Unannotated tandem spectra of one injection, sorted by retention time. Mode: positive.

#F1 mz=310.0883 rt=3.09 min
110.976 32
189.102 25
207.003 28
212.094 25
213.058 29
216.121 32
220.062 27
227.055 33
237.033 30
265.015 25
268.077 25
274.003 25
292.093 27
310.087 100

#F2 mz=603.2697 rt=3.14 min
184.075 67
199.112 76
249.022 78
266.106 71
278.116 100
306.681 98
308.155 67
328.086 82
487.035 89
498.214 71
511.273 76
516.261 82
583.711 73
601.004 71

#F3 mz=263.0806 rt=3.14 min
103.040 72
114.058 84
144.058 66
190.999 78
203.009 62
227.055 81
228.975 75
229.053 87
229.126 62
229.165 78
234.124 100
235.075 84
245.016 78
245.075 75

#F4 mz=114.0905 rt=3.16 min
114.092 100

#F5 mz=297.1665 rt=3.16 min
107.049 32
121.099 13
215.177 12
219.033 14
226.034 11
231.053 15
240.094 13
261.191 14
267.030 11
270.048 15
279.226 11
287.071 15
290.112 14
297.167 100

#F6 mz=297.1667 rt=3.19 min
127.057 28
161.094 30
181.085 23
202.133 22
223.127 23
238.178 20
251.116 20
261.107 21
261.131 31
261.226 22
276.116 27
278.906 29
291.035 17
297.168 100

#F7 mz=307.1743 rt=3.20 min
89.059 11
99.080 9
113.060 96
114.064 12
121.040 24
133.087 5
247.148 11
249.013 10
271.093 5
272.876 6
273.123 8
291.135 100
292.136 8
298.172 8

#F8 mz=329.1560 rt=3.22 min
143.111 10
144.097 9
148.119 8
175.090 9
177.041 8
183.104 9
189.124 9
209.086 11
214.115 9
249.183 8
294.171 9
311.201 9
327.088 9
329.158 100

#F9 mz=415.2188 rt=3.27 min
87.045 8
151.034 7
176.064 8
177.114 8
199.089 8
205.131 8
233.079 100
233.111 10
234.082 26
241.052 8
251.132 7
284.163 7
308.868 8
369.152 11

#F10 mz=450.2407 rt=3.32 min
122.032 18
233.116 16
239.093 22
256.063 17
283.129 18
287.117 20
316.254 17
337.100 24
361.001 19
381.112 18
403.174 17
413.224 18
429.886 17
450.242 100

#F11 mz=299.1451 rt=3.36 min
95.086 19
143.035 17
181.129 16
202.105 19
208.146 23
222.121 16
225.078 23
243.032 16
251.224 18
257.064 16
278.063 16
279.073 18
282.183 17
299.146 100

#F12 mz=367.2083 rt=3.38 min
113.061 24
150.064 21
167.107 22
209.147 20
233.123 20
251.047 21
251.126 34
252.131 23
299.053 23
309.110 21
309.172 21
318.970 22
358.124 21
367.211 100

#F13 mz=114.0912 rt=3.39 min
113.427 16
114.092 100
114.497 5

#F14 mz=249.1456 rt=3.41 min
116.079 19
123.112 15
136.071 10
175.158 6
194.088 18
204.111 10
207.097 17
212.976 15
217.038 6
227.074 17
230.076 19
231.167 9
232.963 17
249.144 100

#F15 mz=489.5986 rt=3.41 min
132.100 100
162.055 31
162.132 28
185.165 25
187.109 30
209.140 41
239.113 25
308.170 28
432.250 25
439.126 34
439.890 35
454.987 27
461.762 28
480.481 31

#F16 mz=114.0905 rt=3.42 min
100.052 4
114.091 100

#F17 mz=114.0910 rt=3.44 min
103.141 8
114.090 100

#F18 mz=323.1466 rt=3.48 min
88.040 5
164.085 5
167.163 6
189.110 4
201.149 5
211.109 4
222.114 5
223.062 5
245.094 5
269.159 5
281.159 4
284.078 4
321.246 5
323.145 100

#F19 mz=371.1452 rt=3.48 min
139.078 20
165.128 20
181.048 20
201.117 20
205.122 23
207.026 19
225.110 22
247.034 19
263.071 23
279.053 20
305.058 19
320.052 19
369.223 19
371.149 100

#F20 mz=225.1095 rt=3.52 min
90.977 18
91.057 14
95.083 11
107.083 12
110.061 15
141.086 13
159.005 15
166.055 18
191.126 11
197.152 11
209.152 14
210.011 14
214.103 19
225.112 100

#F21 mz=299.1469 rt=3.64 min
99.044 13
132.032 11
167.009 16
193.082 11
202.110 16
204.097 12
216.130 12
228.045 14
236.108 12
253.127 11
258.094 11
260.162 13
273.093 12
299.147 100

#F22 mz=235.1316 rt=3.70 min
181.904 14
207.121 19
211.112 16
215.057 15
215.144 35
216.057 25
217.106 24
226.089 36
229.050 26
233.046 25
235.131 100

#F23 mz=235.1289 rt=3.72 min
102.050 22
123.015 18
128.997 25
143.101 26
175.077 17
182.188 27
195.088 18
195.122 19
203.863 5
217.115 19
231.983 31
235.131 100

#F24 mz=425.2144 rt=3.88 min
137.061 35
145.054 36
165.058 41
209.103 38
211.074 32
251.157 33
302.084 32
351.689 39
358.127 32
401.121 41
403.062 32
423.236 43
423.267 35
425.214 100

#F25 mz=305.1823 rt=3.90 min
165.097 16
189.159 18
198.146 23
205.125 24
210.103 23
245.149 100
245.190 20
246.150 37
247.159 16
248.947 21
259.088 20
263.114 17
289.179 17
290.061 23

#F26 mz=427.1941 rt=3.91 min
162.068 17
183.060 17
209.155 18
225.119 23
265.100 20
269.060 26
269.132 17
328.017 19
342.201 17
354.087 20
390.216 18
397.877 17
416.791 18
425.211 100

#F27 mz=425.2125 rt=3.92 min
158.035 29
183.101 25
189.061 28
209.071 34
267.059 24
285.120 25
313.054 29
364.213 25
379.101 25
386.163 25
413.201 27
423.210 53
423.264 25
425.217 100

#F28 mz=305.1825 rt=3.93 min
93.059 18
113.061 20
176.069 28
195.025 26
214.056 24
221.106 27
227.029 23
245.152 100
246.157 67
260.930 28
269.067 30
271.172 18
284.139 22
287.081 19

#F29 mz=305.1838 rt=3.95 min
95.054 20
113.059 20
123.034 30
191.057 22
231.111 26
239.086 22
245.153 100
247.159 25
262.112 26
269.136 24
287.138 22
297.097 22
303.068 21
305.180 40

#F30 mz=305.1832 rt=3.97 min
149.022 16
179.105 21
217.159 17
231.092 20
245.113 22
245.150 100
246.152 31
247.093 21
247.165 16
249.157 17
260.201 14
265.090 16
283.176 17
305.184 38

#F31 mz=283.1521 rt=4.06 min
76.038 5
133.087 7
142.107 5
191.134 6
197.119 10
202.082 7
215.048 6
223.190 6
224.188 8
231.062 5
263.048 3
264.085 7
265.080 5
283.151 100

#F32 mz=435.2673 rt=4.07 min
97.104 29
125.099 28
195.064 30
227.123 28
228.128 33
236.160 27
247.106 29
252.121 32
308.134 31
313.844 32
323.148 30
377.126 37
419.193 27
435.270 100

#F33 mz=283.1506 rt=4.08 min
107.055 22
151.076 20
161.127 18
165.064 16
167.978 21
177.056 19
180.013 22
225.074 17
235.106 20
252.099 26
253.781 21
259.116 20
265.155 27
283.154 100

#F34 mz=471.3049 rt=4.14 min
102.091 38
128.105 19
163.112 15
203.128 17
264.196 16
270.126 16
275.085 17
277.136 21
302.198 17
335.193 21
422.044 15
465.716 16
469.795 16
471.307 100

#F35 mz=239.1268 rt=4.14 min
119.043 8
163.076 5
187.135 5
193.080 6
193.099 9
193.157 4
199.072 5
202.977 4
212.091 7
219.035 6
223.005 6
239.125 100

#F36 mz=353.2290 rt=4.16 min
127.082 16
145.100 13
156.083 15
191.886 14
194.066 13
225.134 14
265.142 16
297.121 15
306.200 14
308.193 13
314.105 15
323.141 15
351.213 14
353.230 100

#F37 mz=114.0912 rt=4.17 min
114.091 100
114.124 19

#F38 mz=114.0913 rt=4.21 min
90.306 20
114.093 100

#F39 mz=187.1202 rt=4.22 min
97.100 12
152.954 4
170.962 9
187.121 100

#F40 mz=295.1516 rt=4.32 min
114.098 21
124.049 18
139.064 25
145.145 17
177.088 23
184.921 19
200.144 19
219.129 17
228.929 17
245.084 27
265.249 17
278.213 17
287.114 22
295.151 100

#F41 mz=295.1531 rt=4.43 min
176.929 21
183.101 11
194.958 21
213.125 19
237.080 17
237.181 15
239.061 15
239.249 4
249.070 7
274.016 16
287.067 28
290.129 11
293.050 17
295.150 100

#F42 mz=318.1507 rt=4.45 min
146.040 35
147.026 31
151.106 31
173.096 32
175.098 53
200.049 53
209.055 36
220.033 31
224.105 38
233.071 51
237.031 37
261.030 38
311.113 33
318.149 100

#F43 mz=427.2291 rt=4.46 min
147.120 10
152.064 11
153.127 13
159.071 11
209.115 11
227.123 12
227.174 10
265.144 13
279.058 13
293.187 10
301.068 12
350.847 13
425.249 24
427.231 100

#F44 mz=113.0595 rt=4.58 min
113.023 20
113.061 100

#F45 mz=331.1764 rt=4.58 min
84.082 16
113.060 100
114.063 9
115.064 5
130.091 7
147.118 8
149.066 5
152.994 5
178.996 5
190.122 6
196.089 6
256.161 5
266.244 5
329.282 14

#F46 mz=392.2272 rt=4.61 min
113.060 100
114.064 11
392.225 13

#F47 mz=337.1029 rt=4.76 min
185.065 10
190.084 17
198.999 15
255.191 9
257.209 17
284.982 15
291.906 15
308.120 10
309.103 10
311.053 15
317.662 17
318.209 12
327.131 11
337.106 100

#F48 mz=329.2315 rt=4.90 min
95.085 27
98.983 27
123.117 26
133.045 24
163.112 22
176.998 25
248.212 26
253.002 22
259.138 23
294.890 27
307.885 24
311.070 31
312.232 26
329.228 100

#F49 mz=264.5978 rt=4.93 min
133.065 100
134.069 31
136.072 17
137.096 15
169.043 16
188.976 28
191.024 25
209.014 17
231.065 16
239.050 17
243.099 15
244.087 15
251.061 21
261.014 17

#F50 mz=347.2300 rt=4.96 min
109.061 23
167.101 22
181.085 19
206.067 26
225.110 19
226.214 22
227.203 20
231.050 29
257.113 24
265.901 24
284.255 21
288.205 25
329.403 19
347.228 100

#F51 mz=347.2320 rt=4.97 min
137.098 17
194.897 15
225.080 16
226.091 18
242.237 21
246.199 14
267.254 13
284.248 18
291.117 26
296.027 15
303.159 14
316.152 16
329.180 15
347.232 100

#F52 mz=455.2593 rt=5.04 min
83.087 11
189.041 10
245.106 10
269.145 15
270.038 12
315.153 13
375.024 11
395.093 12
399.849 10
427.811 10
442.177 12
453.182 13
453.289 11
455.258 100

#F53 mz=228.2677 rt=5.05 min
107.050 16
112.055 10
159.043 16
169.071 25
186.985 21
191.935 26
228.270 100

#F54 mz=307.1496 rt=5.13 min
125.095 56
153.021 22
171.144 28
175.124 24
245.071 43
249.054 24
249.126 22
263.080 100
281.173 22
286.143 23
287.148 25
297.152 22
300.129 25
307.151 45

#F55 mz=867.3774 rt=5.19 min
211.095 6
280.155 7
408.196 6
437.193 36
438.201 9
449.265 6
453.168 100
453.252 9
454.172 41
455.132 9
455.172 17
455.268 8
743.879 6
833.403 7

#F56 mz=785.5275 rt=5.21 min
268.264 100
269.265 16
371.326 69
372.332 12
437.189 5

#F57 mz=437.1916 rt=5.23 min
139.080 16
147.105 11
173.095 13
214.925 12
277.149 12
278.171 15
303.123 15
339.315 12
364.916 12
408.985 15
418.296 13
435.293 17
435.345 12
437.190 100

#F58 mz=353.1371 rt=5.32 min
171.118 12
173.083 18
181.134 13
199.120 15
243.140 14
280.189 14
290.246 13
310.196 15
336.245 13
338.000 19
339.147 11
351.210 25
351.296 30
353.139 100

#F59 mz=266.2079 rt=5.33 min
246.893 14
247.100 15
249.148 19
266.205 100

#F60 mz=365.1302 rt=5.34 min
140.068 21
239.135 23
242.218 27
249.145 27
257.142 76
275.154 35
276.162 21
290.176 20
293.162 55
302.167 20
347.121 30
363.168 20
363.324 20
365.130 100

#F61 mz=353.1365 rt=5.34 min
95.085 14
120.087 14
129.099 12
161.053 12
181.099 12
211.066 14
231.209 12
265.145 13
289.176 14
291.244 22
292.246 10
308.294 10
351.293 11
353.138 100

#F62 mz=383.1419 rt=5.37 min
137.058 16
197.099 13
219.112 17
239.135 37
257.145 43
275.153 65
293.159 26
333.108 13
347.117 56
348.123 12
365.132 100
366.131 26
381.248 12
383.141 55

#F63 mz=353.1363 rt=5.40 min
85.066 7
125.096 6
147.115 8
170.967 8
197.052 8
245.075 7
291.198 8
310.171 12
311.179 9
336.263 15
338.124 7
340.387 9
351.242 9
353.136 100

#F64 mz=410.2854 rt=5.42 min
123.079 35
129.092 25
161.058 30
174.032 35
221.927 28
267.146 41
269.139 25
273.166 25
305.110 25
359.164 30
387.122 26
391.141 36
408.244 27
410.288 100

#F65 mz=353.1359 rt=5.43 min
127.075 20
145.141 31
239.200 22
252.909 27
260.194 20
319.201 20
319.243 26
319.984 34
328.868 31
333.271 20
335.146 22
351.204 31
351.318 45
353.136 100

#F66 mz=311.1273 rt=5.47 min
142.932 15
165.166 17
175.148 14
185.103 21
204.145 15
215.110 18
227.072 18
265.051 17
292.195 16
293.214 16
309.130 21
309.162 19
309.208 19
311.127 100

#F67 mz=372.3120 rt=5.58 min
111.125 28
175.114 25
177.085 33
247.102 24
268.257 46
273.120 27
290.051 22
295.095 27
295.229 24
334.170 26
339.671 21
365.198 21
370.292 27
372.316 100

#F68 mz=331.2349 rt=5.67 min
148.978 11
148.998 10
154.077 15
160.985 11
271.204 100
272.207 18
277.134 11
288.919 9
295.257 9
311.162 11
317.219 12
319.030 10
329.220 12
331.237 9

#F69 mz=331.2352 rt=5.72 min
131.068 23
131.086 26
155.104 33
159.013 29
163.074 23
165.092 35
207.098 23
271.204 100
273.218 27
275.908 30
287.128 22
295.253 23
308.151 23
314.875 24

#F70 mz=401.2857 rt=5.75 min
95.074 22
108.056 20
132.064 26
161.134 19
180.066 24
199.151 20
230.133 22
240.069 19
283.290 17
314.158 26
335.124 23
350.007 25
392.158 17
401.289 100

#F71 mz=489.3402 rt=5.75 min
124.109 24
133.091 22
175.098 23
184.070 22
227.056 26
275.151 24
334.195 26
445.266 22
455.055 34
471.143 23
471.303 25
472.315 26
486.301 24
489.340 100

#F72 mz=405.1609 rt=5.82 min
191.079 45
255.067 42
259.982 46
287.205 36
300.308 43
309.131 54
319.048 49
351.123 71
369.136 71
371.132 41
388.158 41
394.160 54
403.218 42
405.162 100

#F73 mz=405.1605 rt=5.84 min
107.075 15
222.913 17
239.104 16
261.126 28
265.100 21
277.005 37
303.172 21
351.125 16
366.195 15
368.264 18
371.136 19
381.936 25
384.134 17
405.160 100

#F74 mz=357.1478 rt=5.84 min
107.083 17
130.031 24
130.096 24
136.917 25
142.939 17
189.107 23
258.046 20
293.220 17
296.294 100
321.253 17
336.204 18
355.148 31
355.246 22
357.146 96

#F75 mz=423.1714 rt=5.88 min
222.916 24
222.978 21
256.063 27
320.297 22
351.126 31
369.146 24
370.143 30
371.163 22
404.266 22
405.160 73
406.118 22
406.169 57
412.698 23
423.176 100

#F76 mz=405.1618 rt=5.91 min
99.124 28
222.973 23
275.078 22
291.157 22
327.163 22
344.201 26
369.134 26
370.135 22
377.230 24
383.148 28
388.252 23
395.137 21
397.222 29
405.162 100

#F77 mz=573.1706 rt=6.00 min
149.070 16
169.001 12
177.101 9
183.106 9
184.067 12
264.073 11
271.090 9
303.191 9
336.171 9
387.146 11
454.113 9
466.236 11
502.253 10
573.174 100

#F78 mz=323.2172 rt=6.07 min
93.073 17
135.026 9
232.120 9
239.074 18
259.232 8
278.252 15
288.196 16
306.347 12
307.142 15
311.186 12
321.186 11
321.235 25
323.217 100

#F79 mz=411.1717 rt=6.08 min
76.101 19
249.151 19
261.174 19
267.157 18
275.148 25
285.175 24
303.185 41
304.193 23
327.135 19
372.176 31
378.017 18
393.164 100
395.209 20
411.177 55

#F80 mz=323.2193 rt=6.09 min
74.890 8
109.109 15
153.093 15
194.169 20
202.094 24
221.033 16
225.185 18
277.180 20
286.164 12
306.257 10
312.051 20
321.215 25
321.245 15
323.220 100

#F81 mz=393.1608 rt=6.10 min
168.076 29
251.231 25
285.176 63
287.000 29
289.926 28
303.183 75
304.188 38
305.219 25
311.197 29
321.197 24
336.169 32
361.710 40
375.167 27
393.162 100

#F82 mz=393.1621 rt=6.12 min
187.106 22
267.163 54
285.177 34
302.934 21
303.185 88
304.190 24
321.190 23
327.344 22
337.192 29
341.182 26
376.126 25
376.157 29
391.247 24
393.159 100

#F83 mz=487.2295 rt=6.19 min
127.080 18
134.994 20
189.109 19
282.249 24
312.266 23
317.858 18
321.165 22
322.140 27
393.151 20
455.260 19
460.237 24
465.206 22
474.968 23
487.233 100

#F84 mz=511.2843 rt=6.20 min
166.091 24
218.149 22
255.090 21
263.129 27
281.073 21
295.229 22
339.305 21
384.971 21
387.237 23
429.309 27
429.335 40
455.311 22
509.353 38
511.288 100

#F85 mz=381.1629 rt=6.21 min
173.130 19
221.154 35
233.077 17
239.170 18
255.230 23
268.082 22
275.198 18
301.212 38
319.227 21
322.309 47
348.906 19
359.709 20
379.254 21
381.168 100

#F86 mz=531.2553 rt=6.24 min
89.061 17
133.105 16
154.117 15
217.194 14
314.215 17
321.211 15
327.232 15
413.319 14
436.252 16
483.290 14
495.342 14
528.807 15
529.329 27
531.257 100

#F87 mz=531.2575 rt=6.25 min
121.097 23
151.061 22
221.062 22
222.171 23
354.167 22
365.167 27
369.171 26
411.172 21
434.682 22
508.760 23
510.806 22
529.274 24
529.342 31
531.256 100

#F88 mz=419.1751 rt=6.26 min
141.164 23
157.075 23
222.967 24
310.063 22
339.786 20
365.146 25
383.156 30
401.170 26
401.350 21
403.211 20
408.680 24
413.193 19
414.141 19
419.176 100

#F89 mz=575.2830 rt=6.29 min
102.066 9
127.147 8
177.117 9
333.145 8
338.220 9
370.205 10
393.355 8
419.259 8
455.305 9
455.334 20
495.338 10
555.388 9
573.367 10
575.284 100

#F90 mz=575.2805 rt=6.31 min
177.113 12
210.101 9
239.092 9
290.180 11
321.175 9
327.210 10
455.340 15
495.333 12
553.118 13
568.288 12
572.387 10
573.002 12
573.352 26
575.284 100

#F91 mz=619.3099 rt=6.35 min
177.120 9
227.113 7
231.120 7
247.134 9
319.187 7
330.815 7
358.244 7
383.250 7
431.279 11
499.358 19
589.842 8
617.369 13
617.441 7
619.308 100

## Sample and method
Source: Homo sapiens
MS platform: maXis
Study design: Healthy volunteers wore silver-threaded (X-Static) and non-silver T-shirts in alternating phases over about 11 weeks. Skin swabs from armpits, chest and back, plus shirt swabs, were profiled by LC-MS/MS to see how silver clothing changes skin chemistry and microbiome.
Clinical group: healthy
Time: Week 7
Material: skin swab, lower back
Method: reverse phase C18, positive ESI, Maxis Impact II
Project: Lululemon clothes study
Keywords: clothes, beauty
